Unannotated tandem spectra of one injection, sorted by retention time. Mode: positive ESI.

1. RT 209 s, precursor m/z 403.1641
70.0651:100,130.0495:9,147.0763:14,244.1294:37

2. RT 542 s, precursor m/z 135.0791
93.0446:76,94.0525:71,95.0604:7,102.0380:5,135.0789:100

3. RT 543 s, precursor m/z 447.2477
57.0700:7,71.0855:7,112.0902:5,134.9814:13,313.2732:13,447.2477:100

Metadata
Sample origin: Mus musculus
Instrument: Q Exactive
Genotype: wild type
Material: gallbladder
Extract: 70% methanol
Project: BAAT knockout mouse metabolome
Repository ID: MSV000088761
